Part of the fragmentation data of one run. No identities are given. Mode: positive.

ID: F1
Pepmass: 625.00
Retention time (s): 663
# Mass	height
256.264	429
279.095	138
324.290	999
325.293	203
399.308	382
422.235	439
443.335	595
444.337	140
466.221	438
487.360	385
531.386	250
575.413	224
605.423	324
619.439	198

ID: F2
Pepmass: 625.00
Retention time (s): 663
# Mass	height
256.264	494
324.290	999
325.293	216
399.308	341
422.236	484
443.335	641
444.338	147
466.222	474
487.361	490
494.473	150
531.387	333
575.413	304
605.424	338
619.439	295

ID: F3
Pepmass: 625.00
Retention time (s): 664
# Mass	height
256.264	399
279.094	138
324.290	999
325.293	198
399.308	254
422.234	428
443.334	574
466.221	431
487.361	534
494.472	185
531.386	417
575.413	377
605.424	317
619.439	354

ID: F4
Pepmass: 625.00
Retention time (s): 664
# Mass	height
256.264	333
324.290	999
325.294	208
399.308	190
422.233	375
443.334	544
466.221	457
487.360	570
488.364	138
494.473	194
531.386	456
575.413	465
605.423	315
619.439	437

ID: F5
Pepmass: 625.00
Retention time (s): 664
# Mass	height
256.264	216
324.290	999
325.292	203
399.308	164
422.236	481
443.335	467
466.221	430
487.361	597
494.472	177
531.387	522
575.413	518
576.417	155
605.423	308
619.439	502

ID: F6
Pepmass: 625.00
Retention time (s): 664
# Mass	height
256.264	135
324.290	999
325.293	204
422.233	402
443.334	386
466.221	443
487.361	514
494.471	143
531.387	519
575.413	532
576.416	156
605.423	278
619.439	511
620.443	158

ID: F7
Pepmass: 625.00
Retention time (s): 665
# Mass	height
324.290	999
325.293	213
422.236	491
443.334	309
466.221	452
487.360	458
494.472	131
531.386	491
532.390	130
575.413	541
576.416	141
605.424	274
619.439	515
620.442	148

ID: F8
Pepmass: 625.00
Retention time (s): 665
# Mass	height
201.047	127
224.944	125
279.094	128
324.290	999
325.293	196
422.234	455
443.334	266
466.221	453
487.360	362
496.329	153
531.386	412
575.413	445
605.423	233
619.439	394

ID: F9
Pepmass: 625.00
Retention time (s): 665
# Mass	height
279.094	138
324.290	999
325.293	213
422.235	485
443.335	247
466.221	480
487.360	306
494.472	144
496.329	185
531.387	330
575.413	359
591.389	138
605.424	203
619.439	332

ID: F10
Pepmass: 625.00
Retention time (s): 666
# Mass	height
279.093	140
282.280	182
324.290	999
325.293	196
422.235	519
443.334	233
466.221	475
487.360	261
494.472	190
496.329	224
531.386	259
575.413	283
605.423	180
619.438	235

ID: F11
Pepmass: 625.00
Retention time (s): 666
# Mass	height
95.086	192
97.101	192
282.280	247
324.290	999
325.294	209
422.234	510
443.335	228
466.221	484
487.360	246
494.472	244
496.328	272
531.387	225
575.412	223
619.439	199

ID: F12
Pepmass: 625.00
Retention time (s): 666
# Mass	height
83.086	190
95.086	238
97.101	226
121.102	229
135.117	241
282.280	326
324.290	999
422.235	538
443.334	247
466.221	537
487.358	224
494.472	304
496.329	368
531.386	206

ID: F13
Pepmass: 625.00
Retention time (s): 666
# Mass	height
95.086	241
97.101	228
121.102	223
135.117	228
201.047	212
247.243	210
282.280	339
324.290	999
422.234	525
443.334	236
466.221	508
487.359	215
494.472	324
496.329	466

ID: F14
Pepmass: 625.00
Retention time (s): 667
# Mass	height
95.086	233
97.101	225
135.117	242
279.094	206
282.280	335
324.290	999
325.293	204
422.235	602
443.335	254
466.221	540
487.359	242
494.473	333
496.329	579
496.830	305

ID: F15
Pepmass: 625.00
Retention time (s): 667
# Mass	height
95.086	215
201.047	240
279.094	218
282.280	268
324.289	999
422.233	570
443.334	274
466.221	557
487.359	257
494.472	270
496.329	736
496.832	380
591.389	198
609.271	265

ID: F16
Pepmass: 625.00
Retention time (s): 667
# Mass	height
201.047	259
279.094	289
324.290	999
355.283	202
422.233	558
443.334	276
466.221	502
487.359	259
494.472	246
496.328	879
496.831	467
518.343	205
591.388	215
609.271	324

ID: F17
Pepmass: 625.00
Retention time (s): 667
# Mass	height
69.070	251
83.086	192
98.962	310
100.076	274
201.046	246
279.094	293
324.291	848
422.234	430
443.336	243
466.223	400
487.360	193
496.330	999
496.832	477
609.273	270

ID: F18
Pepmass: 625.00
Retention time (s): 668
# Mass	height
98.962	170
201.046	236
279.094	247
324.290	724
355.281	163
422.232	440
443.334	263
466.221	376
487.356	227
496.329	999
496.832	521
518.342	167
591.387	205
609.271	285

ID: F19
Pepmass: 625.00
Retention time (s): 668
# Mass	height
201.047	249
267.000	285
279.094	258
324.290	648
355.070	240
422.233	369
443.335	276
466.221	321
487.355	225
496.328	999
496.830	480
497.334	176
591.389	188
609.271	212

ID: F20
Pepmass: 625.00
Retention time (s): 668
# Mass	height
98.962	167
201.047	225
266.999	418
279.094	237
324.290	483
355.070	346
422.232	303
443.334	222
466.221	250
487.355	214
496.329	999
496.831	501
497.332	166
591.389	175

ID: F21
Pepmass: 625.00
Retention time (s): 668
# Mass	height
98.962	142
201.047	215
266.999	459
279.094	220
324.290	347
355.070	375
422.233	258
443.334	209
466.221	189
487.354	216
496.329	999
496.831	511
497.332	162
591.388	175

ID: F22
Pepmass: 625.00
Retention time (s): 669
# Mass	height
98.962	138
201.047	215
267.000	459
279.093	216
324.290	300
355.070	401
422.234	187
443.335	202
466.221	160
487.353	219
496.329	999
496.831	487
497.333	175
591.388	152

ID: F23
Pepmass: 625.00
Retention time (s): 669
# Mass	height
201.047	187
267.000	430
279.094	214
324.290	225
355.070	399
356.071	124
422.233	145
443.335	182
466.221	126
487.354	210
496.329	999
496.831	512
497.332	157
591.388	151

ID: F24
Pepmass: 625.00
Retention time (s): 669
# Mass	height
98.962	143
201.047	174
266.999	340
279.093	211
324.290	184
355.070	322
399.309	116
422.232	107
443.335	170
487.354	195
496.329	999
496.831	524
497.332	155
591.389	145

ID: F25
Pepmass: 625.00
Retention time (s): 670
# Mass	height
98.962	140
201.047	175
267.001	230
279.094	205
324.290	139
355.071	239
398.269	135
443.335	166
487.354	183
495.329	129
496.329	999
496.832	506
497.333	159
591.391	136

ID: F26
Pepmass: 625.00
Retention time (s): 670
# Mass	height
98.962	135
201.047	197
267.000	135
279.094	188
324.290	131
355.070	125
398.269	164
443.333	175
487.357	169
495.329	173
496.329	999
496.831	483
497.333	163
591.388	121

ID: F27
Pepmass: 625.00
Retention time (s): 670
# Mass	height
98.961	126
100.076	101
201.047	185
279.095	220
324.291	102
398.269	174
420.251	114
443.334	154
487.360	143
495.330	196
496.329	999
496.831	475
497.332	150
591.390	131

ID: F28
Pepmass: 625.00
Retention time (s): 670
# Mass	height
98.962	133
100.076	109
201.047	186
279.094	183
398.270	153
399.307	109
420.251	109
443.334	177
487.359	135
495.330	190
496.329	999
496.831	515
497.333	182
591.388	143

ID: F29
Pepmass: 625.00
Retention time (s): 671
# Mass	height
98.961	137
100.076	111
201.047	186
279.094	184
398.269	120
399.308	101
443.334	151
487.359	142
495.328	147
496.329	999
496.831	511
497.334	170
531.387	88
591.388	141

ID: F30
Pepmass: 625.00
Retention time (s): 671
# Mass	height
98.962	136
100.076	103
201.047	197
279.094	192
385.178	96
399.308	105
443.334	175
487.361	132
495.328	101
496.329	999
496.831	452
497.331	131
531.387	79
591.388	134

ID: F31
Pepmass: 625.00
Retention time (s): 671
# Mass	height
98.962	171
100.076	125
201.047	222
270.280	149
279.094	206
385.178	122
399.308	115
443.334	183
487.361	141
496.329	999
496.832	509
497.332	155
531.387	99
591.391	142

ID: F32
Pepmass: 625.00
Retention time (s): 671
# Mass	height
98.962	148
100.076	116
201.046	207
270.280	227
279.093	196
385.179	135
399.308	117
443.335	184
487.362	143
496.329	999
496.831	491
497.334	161
531.387	96
591.388	148

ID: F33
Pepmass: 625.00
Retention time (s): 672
# Mass	height
98.961	150
100.076	135
201.047	239
270.280	330
279.094	232
385.178	156
399.309	124
443.335	187
487.361	135
496.330	999
496.831	475
497.333	167
531.387	87
591.388	143

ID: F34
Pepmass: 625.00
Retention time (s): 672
# Mass	height
98.962	164
100.076	144
201.047	222
270.280	416
279.094	237
385.179	199
399.308	125
443.334	213
487.361	147
496.329	999
496.830	473
497.332	170
531.386	109
591.390	159

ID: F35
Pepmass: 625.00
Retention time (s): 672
# Mass	height
98.962	197
100.076	147
201.047	245
270.280	506
279.095	284
301.076	111
385.178	221
399.309	132
443.334	240
487.360	168
496.329	999
496.831	520
497.333	179
591.391	165

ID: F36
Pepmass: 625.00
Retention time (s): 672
# Mass	height
98.962	225
100.076	174
201.047	325
270.280	468
279.094	326
385.178	285
399.309	155
443.333	247
487.360	169
496.330	999
496.831	500
497.333	162
531.385	136
591.390	189

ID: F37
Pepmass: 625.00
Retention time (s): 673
# Mass	height
98.961	222
100.076	189
135.045	214
201.047	350
270.279	383
279.094	401
385.178	330
399.309	166
443.334	269
487.360	188
496.329	999
496.831	531
497.332	166
591.388	188

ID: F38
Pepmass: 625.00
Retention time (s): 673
# Mass	height
98.962	234
100.076	230
135.044	377
201.047	399
270.280	299
279.094	388
385.178	416
412.285	256
434.267	286
443.334	282
487.359	250
496.329	999
496.831	530
591.390	222

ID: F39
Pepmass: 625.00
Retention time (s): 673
# Mass	height
98.962	269
100.076	229
135.044	547
201.046	377
279.094	405
339.196	267
385.179	474
412.285	391
434.267	470
443.335	336
487.358	206
496.329	999
496.831	564
591.388	214

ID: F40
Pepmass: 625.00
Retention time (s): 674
# Mass	height
98.962	330
100.077	270
135.044	624
201.047	453
276.177	256
279.094	484
339.196	324
385.179	602
412.286	462
434.267	549
443.334	325
487.360	242
496.329	999
496.831	520

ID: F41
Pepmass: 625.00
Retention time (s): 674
# Mass	height
98.962	301
100.076	287
135.044	633
201.047	500
276.175	339
279.094	495
339.196	335
385.178	690
412.285	460
434.267	529
443.334	399
496.328	999
496.832	580
591.386	263

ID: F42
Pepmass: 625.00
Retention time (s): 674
# Mass	height
98.962	329
100.076	316
135.044	511
201.047	625
276.175	351
279.094	591
385.179	702
412.286	379
434.268	418
443.333	404
487.361	301
496.329	999
496.831	522
591.390	241

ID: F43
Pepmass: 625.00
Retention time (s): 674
# Mass	height
98.962	376
100.076	298
135.045	333
201.047	613
276.175	417
279.094	718
385.179	852
434.267	291
443.335	440
487.360	297
496.329	999
496.830	563
512.505	453
591.389	313

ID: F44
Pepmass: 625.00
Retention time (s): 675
# Mass	height
98.962	394
100.076	334
201.047	614
276.175	433
279.095	707
385.179	978
399.311	313
443.334	458
487.362	375
496.329	999
496.831	589
512.505	628
531.387	239
591.389	339

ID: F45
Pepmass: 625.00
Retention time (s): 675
# Mass	height
98.961	409
100.076	302
201.047	681
276.176	372
279.093	656
385.179	993
399.309	294
443.335	496
487.360	386
496.329	999
496.830	437
512.504	622
531.388	258
591.388	280

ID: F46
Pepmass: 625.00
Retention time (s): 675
# Mass	height
98.961	401
100.076	367
201.047	650
270.279	244
276.176	252
279.094	673
385.178	999
399.309	290
443.334	461
487.361	329
496.328	823
496.830	372
512.503	526
591.386	271

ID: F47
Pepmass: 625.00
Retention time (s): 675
# Mass	height
98.962	440
100.076	332
201.047	802
270.281	489
279.094	718
385.179	999
399.309	329
443.334	462
487.359	351
496.328	793
496.831	398
512.504	484
531.388	263
591.387	280

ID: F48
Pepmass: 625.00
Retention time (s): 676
# Mass	height
98.962	416
100.077	336
201.047	706
270.280	640
279.095	660
301.076	258
385.179	999
399.308	313
443.335	469
487.361	365
496.329	728
496.831	324
512.507	339
591.388	296

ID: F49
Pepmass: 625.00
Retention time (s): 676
# Mass	height
98.962	442
100.077	390
158.153	269
201.047	804
270.280	837
279.094	782
385.178	999
399.309	378
443.334	530
487.360	418
492.238	264
496.329	713
496.831	384
591.389	312

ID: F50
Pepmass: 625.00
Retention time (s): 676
# Mass	height
98.962	481
100.076	410
158.154	290
201.046	743
270.280	805
279.093	658
385.179	999
399.307	310
438.504	330
443.334	468
487.360	322
496.328	622
496.832	311
591.390	324

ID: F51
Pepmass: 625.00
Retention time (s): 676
# Mass	height
98.962	454
100.076	405
201.047	703
270.280	848
279.095	794
301.076	263
385.179	999
399.309	348
438.504	354
443.334	522
487.359	405
496.328	548
531.387	291
591.389	325

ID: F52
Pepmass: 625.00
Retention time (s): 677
# Mass	height
98.961	421
100.076	388
201.047	744
270.280	618
279.094	694
385.179	999
399.308	362
438.506	361
443.334	461
459.294	263
487.360	356
496.329	484
531.390	254
591.390	373

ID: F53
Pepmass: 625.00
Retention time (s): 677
# Mass	height
98.962	463
100.076	458
201.047	697
270.280	568
279.094	790
301.077	310
376.320	475
385.179	999
399.308	403
443.335	550
487.361	356
496.329	450
531.387	311
591.387	331

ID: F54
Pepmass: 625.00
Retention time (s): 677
# Mass	height
98.962	518
100.076	476
124.087	338
201.047	773
270.280	413
279.094	805
376.319	792
385.179	999
399.309	403
443.334	521
487.362	452
496.328	384
531.388	296
591.390	388

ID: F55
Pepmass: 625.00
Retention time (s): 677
# Mass	height
98.962	506
100.076	422
201.047	924
279.094	963
301.076	343
376.319	999
385.179	951
399.310	419
427.304	310
443.335	529
487.362	364
496.329	409
591.388	365
613.401	327

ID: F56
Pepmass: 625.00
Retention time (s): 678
# Mass	height
98.962	397
100.076	369
124.087	258
201.046	713
279.094	695
376.319	999
385.179	634
399.308	356
427.305	276
443.334	433
487.360	333
496.330	262
591.388	324
613.401	251

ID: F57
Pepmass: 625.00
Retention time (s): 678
# Mass	height
98.962	487
100.076	374
201.047	735
279.094	749
376.319	999
385.179	641
399.309	372
427.304	304
443.334	474
487.361	377
496.331	272
545.403	275
591.389	387
613.403	335

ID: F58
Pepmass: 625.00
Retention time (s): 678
# Mass	height
98.962	565
100.076	529
201.047	902
279.095	987
301.076	335
376.319	999
385.179	787
399.308	496
427.304	392
443.335	641
487.363	472
545.403	392
591.389	521
613.403	445

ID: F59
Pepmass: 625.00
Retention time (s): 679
# Mass	height
98.962	639
100.076	499
201.047	999
279.094	966
376.319	764
385.179	779
399.309	572
443.335	715
487.361	482
545.402	408
591.389	654
609.275	427
613.404	520
620.410	403

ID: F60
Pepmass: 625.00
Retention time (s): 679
# Mass	height
98.962	551
100.076	459
201.047	912
279.095	999
376.319	424
385.179	599
399.309	509
443.335	554
487.361	469
545.403	382
591.389	574
609.271	618
613.401	483
620.413	375

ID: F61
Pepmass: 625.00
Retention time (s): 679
# Mass	height
98.962	538
100.076	547
201.047	811
279.095	935
385.178	539
399.308	497
427.246	374
443.333	569
487.361	518
545.403	360
591.389	539
609.271	999
613.401	472
620.410	418

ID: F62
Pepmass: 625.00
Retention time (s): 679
# Mass	height
98.961	318
100.075	340
201.047	575
279.094	642
385.179	377
399.309	318
443.333	406
487.359	302
545.401	266
591.389	447
609.271	999
610.274	360
613.400	363
620.409	300

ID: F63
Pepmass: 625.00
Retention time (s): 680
# Mass	height
98.962	379
100.076	302
201.047	530
279.094	552
385.178	281
399.310	348
443.334	337
487.360	313
569.375	261
591.389	490
609.271	999
610.275	365
613.400	314
620.412	284

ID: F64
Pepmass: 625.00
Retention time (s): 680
# Mass	height
98.962	307
100.076	293
201.047	497
279.094	504
385.179	259
399.309	333
443.336	327
487.361	252
569.377	266
591.388	423
609.272	999
610.276	325
613.402	330
620.410	312

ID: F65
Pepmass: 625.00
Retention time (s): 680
# Mass	height
98.962	395
100.076	314
201.047	557
279.094	564
369.298	423
376.320	312
399.308	361
443.334	420
501.375	318
591.389	496
609.271	999
610.275	315
613.403	381
620.411	362

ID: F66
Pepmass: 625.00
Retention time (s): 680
# Mass	height
98.962	453
201.047	591
279.094	713
369.298	723
376.319	554
399.308	390
443.334	462
481.313	508
501.376	445
569.378	482
591.388	747
609.273	999
613.403	497
620.411	470

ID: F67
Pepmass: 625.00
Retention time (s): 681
# Mass	height
201.047	635
279.093	710
369.297	999
376.319	733
413.324	609
443.334	478
481.314	614
501.376	581
545.402	439
569.378	508
591.389	740
609.272	660
613.403	472
620.410	506

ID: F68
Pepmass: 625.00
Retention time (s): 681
# Mass	height
201.047	560
279.094	566
369.298	999
376.319	822
413.324	827
443.334	385
457.349	533
481.314	443
501.376	639
545.402	511
569.376	422
589.429	453
591.389	504
620.411	430

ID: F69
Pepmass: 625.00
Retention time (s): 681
# Mass	height
201.047	484
279.094	479
369.298	988
376.318	634
413.323	999
443.335	334
457.350	742
481.313	337
501.375	693
545.403	586
569.376	424
589.428	611
591.389	461
620.410	417

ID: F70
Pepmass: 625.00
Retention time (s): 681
# Mass	height
133.087	293
201.047	353
279.094	373
369.298	804
376.318	389
413.324	999
414.328	246
457.349	784
501.376	639
545.403	599
569.375	308
589.428	599
591.391	341
620.410	313

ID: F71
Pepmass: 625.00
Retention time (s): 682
# Mass	height
133.087	283
201.047	264
279.094	285
284.297	240
369.298	611
376.319	254
413.324	999
457.350	907
501.377	677
545.402	578
569.377	268
589.429	644
591.391	298
620.413	259

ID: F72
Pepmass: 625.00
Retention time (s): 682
# Mass	height
133.087	240
201.047	265
279.095	302
369.297	489
413.324	928
457.350	999
458.354	235
473.342	222
501.377	721
545.402	660
569.376	239
589.428	674
591.389	222
620.409	229

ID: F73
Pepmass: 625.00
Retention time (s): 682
# Mass	height
133.086	214
201.047	206
214.217	232
279.094	248
369.298	434
413.324	856
457.350	999
458.353	238
501.377	771
502.380	212
545.402	645
569.377	221
589.429	658
620.411	200

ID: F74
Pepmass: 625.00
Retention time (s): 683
# Mass	height
133.087	194
214.217	237
279.094	189
284.296	183
369.298	323
413.324	690
457.350	999
458.354	229
501.376	743
502.380	177
545.402	621
569.376	185
589.429	595
590.432	191

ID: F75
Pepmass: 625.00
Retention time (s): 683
# Mass	height
133.087	174
201.047	169
214.217	253
279.094	204
369.298	283
413.324	647
457.350	999
458.354	255
501.376	776
502.380	201
545.402	619
569.377	182
589.429	591
620.410	179

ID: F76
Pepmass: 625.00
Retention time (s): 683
# Mass	height
133.086	169
214.217	215
279.094	199
369.298	271
413.324	662
457.350	999
458.353	235
501.376	789
502.379	204
545.402	598
546.405	164
589.428	532
590.432	167
620.408	169

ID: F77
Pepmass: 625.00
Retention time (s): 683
# Mass	height
133.087	187
201.047	200
214.217	171
279.094	193
369.298	285
413.325	619
457.350	999
458.353	238
501.376	819
502.380	190
545.403	603
589.429	535
590.434	164
620.409	190

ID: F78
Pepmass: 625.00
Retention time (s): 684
# Mass	height
133.087	169
201.047	217
279.095	229
369.298	278
413.324	631
457.350	999
458.354	241
501.377	790
502.380	188
545.403	567
547.363	161
569.377	170
589.429	489
620.410	175

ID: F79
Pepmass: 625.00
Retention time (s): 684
# Mass	height
133.087	179
201.046	205
279.094	239
369.298	307
413.324	592
457.350	999
458.354	221
501.376	724
502.381	165
545.402	502
546.406	148
547.364	179
589.429	487
620.411	225

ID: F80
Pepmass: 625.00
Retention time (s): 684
# Mass	height
133.087	196
201.047	231
279.095	261
369.297	345
413.324	619
457.350	999
458.354	234
501.376	731
502.380	189
525.350	157
545.402	519
547.365	207
589.429	467
620.411	233

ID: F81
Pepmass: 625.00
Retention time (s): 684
# Mass	height
201.047	231
279.095	268
369.298	405
413.324	671
439.268	197
457.350	999
458.354	233
501.376	714
502.380	184
525.350	191
545.403	528
547.364	249
589.428	478
620.410	236

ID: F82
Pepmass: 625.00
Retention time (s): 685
# Mass	height
133.087	223
201.046	208
279.095	258
369.299	436
413.324	739
439.268	312
457.350	999
458.353	207
501.376	669
525.350	208
545.402	513
547.363	225
589.428	455
620.410	202

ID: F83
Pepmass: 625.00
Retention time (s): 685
# Mass	height
133.087	221
201.047	249
279.095	247
369.298	483
413.324	804
439.267	495
457.350	999
458.353	227
501.377	684
525.350	264
545.403	536
547.364	263
589.429	531
620.410	220

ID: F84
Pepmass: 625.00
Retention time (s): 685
# Mass	height
201.047	225
279.095	294
327.142	234
369.298	416
413.324	815
439.267	646
457.350	999
458.353	238
501.377	666
525.350	273
545.403	564
547.363	253
589.428	557
620.410	206

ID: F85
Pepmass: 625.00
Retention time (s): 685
# Mass	height
133.087	183
279.094	202
327.142	247
369.298	393
413.324	848
439.267	782
457.350	999
458.354	246
501.377	675
525.350	320
545.402	568
547.364	227
589.429	569
620.410	187

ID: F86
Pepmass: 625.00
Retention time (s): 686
# Mass	height
279.094	182
327.142	249
369.298	299
413.324	798
439.267	879
440.271	199
457.350	999
458.355	225
501.376	672
525.350	305
525.852	183
545.403	570
547.363	200
589.429	539

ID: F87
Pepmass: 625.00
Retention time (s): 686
# Mass	height
327.142	249
369.298	274
413.324	792
414.328	176
439.267	999
440.270	229
457.350	992
458.354	224
501.376	723
525.350	348
525.851	191
545.402	545
547.364	193
589.429	564

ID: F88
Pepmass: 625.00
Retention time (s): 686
# Mass	height
279.094	159
327.142	203
369.298	215
413.324	634
439.267	999
440.270	219
457.350	854
458.354	196
501.376	599
525.350	334
525.852	187
545.403	484
547.365	159
589.429	453

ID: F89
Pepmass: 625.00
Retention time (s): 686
# Mass	height
327.141	171
369.298	175
403.319	178
413.324	553
439.267	999
440.271	217
457.350	740
458.354	166
501.376	577
502.379	148
525.349	335
525.852	187
545.403	427
589.429	367

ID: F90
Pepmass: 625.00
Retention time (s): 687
# Mass	height
327.142	144
403.319	173
411.362	134
413.324	446
425.288	189
439.267	999
440.270	220
457.350	618
458.354	159
501.375	496
525.350	328
525.852	185
545.403	365
589.429	289

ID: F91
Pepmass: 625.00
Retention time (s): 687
# Mass	height
327.142	141
403.319	165
411.362	191
413.324	417
425.288	387
439.267	999
440.271	229
457.350	602
458.354	144
501.375	493
525.350	382
525.851	204
545.402	330
589.429	273

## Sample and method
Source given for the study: cover crops
Run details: material: root exudate; setting: hydroponic; method: UPLC T3 column, positive mode, Q-TOF DIA
Project: CoverCrop RootExudates LCMS/MS DIA
